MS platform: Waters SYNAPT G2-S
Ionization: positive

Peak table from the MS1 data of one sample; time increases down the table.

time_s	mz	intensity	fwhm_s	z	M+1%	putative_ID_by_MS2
271	253.142	3.3e3	32	-	-
271	281.078	3.2e3	23	-	-
271	195.138	3.0e3	12	-	-
271	231.138	3.0e3	28	-	-
271	105.070	2.9e3	13	-	-
271	229.122	2.7e3	20	-	-
271	118.065	2.6e3	13	-	-
271	177.128	2.4e3	16	-	-
271	219.138	2.2e3	23	-	-
271	123.081	2.0e3	16	-	-
271	263.068	2.0e3	33	-	-
271	147.117	1.9e3	16	-	-
271	199.021	1.8e3	33	-	-
271	163.112	1.8e3	13	-	-
271	201.127	1.8e3	28	-	-
271	301.162	1.7e3	28	-	-
271	159.118	1.7e3	16	-	-
271	199.076	1.7e3	32	-	-
280	203.109	3.2e3	16	-	-
284	286.201	5.6e3	23	-	-
284	285.184	3.2e3	25	-	-
284	291.119	1.9e3	15	-	-
288	369.151	3.7e5	12	1	15
288	193.062	2.4e4	12	-	-
288	391.133	1.8e4	12	-	-
288	293.138	1.3e4	12	1	17
288	184.057	1.2e4	12	-	-
288	431.122	6.1e3	28	-	-
288	310.085	2.9e3	23	-	-
291	328.211	7.1e3	16	-	-
296	167.071	4.0e3	36	-	-	C9H11O3+
296	411.161	2.1e3	16	-	-
299	330.227	2.1e4	12	1	21
304	369.151	3.7e4	16	1	16
304	267.120	1.5e4	13	1	12
304	449.178	9.3e3	16	-	-
304	193.120	3.8e3	23	-	-
304	391.133	3.6e3	20	-	-
304	180.102	3.0e3	16	-	-
304	151.076	2.9e3	16	-	-
304	311.149	2.9e3	23	-	-
304	209.117	2.1e3	16	-	-
304	233.076	2.0e3	24	-	-
304	203.107	1.9e3	13	-	-
304	247.133	1.9e3	16	-	-
307	113.964	2.8e3	257	-	-
312	303.086	1.3e4	28	1	17
312	501.099	3.7e3	28	-	-
312	190.933	2.2e3	100	-	-
312	268.910	1.9e3	87	1	20
316	137.988	3.7e3	241	1	11
316	305.185	1.8e3	41	-	-
319	195.912	4.5e3	100	-	-
324	286.201	1.1e6	13	1	13
324	227.127	3.6e4	13	-	-
324	249.110	5.5e3	24	-	-
332	463.156	6.9e4	13	-	-
332	151.076	2.7e4	13	-	-
332	247.133	9.4e3	13	-	-
332	123.081	2.7e3	20	-	-
332	229.122	2.4e3	20	-	-
332	363.104	2.3e3	20	-	-
335	497.140	6.6e3	16	-	-
335	299.127	2.4e3	16	-	-
340	217.083	2.0e3	23	-	-
343	407.167	2.1e3	23	-	-
347	286.201	8.0e3	15	-	-
347	276.159	3.4e3	25	-	-
347	345.188	2.5e3	20	-	-
352	328.212	1.0e4	12	-	-
352	125.097	2.8e3	16	-	-
352	207.101	2.7e3	20	-	-
355	369.152	7.0e3	25	-	-
355	454.207	6.0e3	21	-	-
355	130.065	4.2e3	25	-	-
360	295.206	2.2e4	24	-	-
360	489.247	1.3e4	24	-	-
360	463.156	1.2e4	13	1	23
360	298.201	9.6e3	13	-	-
360	423.164	7.1e3	28	-	-
360	469.204	5.9e3	21	-	-
360	303.196	5.0e3	37	-	-
360	285.184	4.5e3	28	-	-
360	567.266	3.5e3	28	-	-
360	450.177	2.1e3	33	-	-
360	223.096	2.0e3	25	-	-
360	180.102	2.0e3	25	-	-
360	341.120	1.7e3	32	-	-
363	330.227	6.2e4	20	-	-
363	288.217	1.8e4	17	-	-
363	247.133	5.8e3	17	-	-
363	151.076	5.2e3	20	-	-
363	203.107	3.9e3	13	-	-
363	229.122	3.5e3	17	-	-
363	201.127	2.0e3	17	-	-
363	187.112	1.7e3	20	-	-
368	501.230	5.3e3	33	-	-
368	453.208	2.5e3	28	-	-
368	560.307	2.5e3	20	-	-
368	430.293	2.2e3	28	-	-
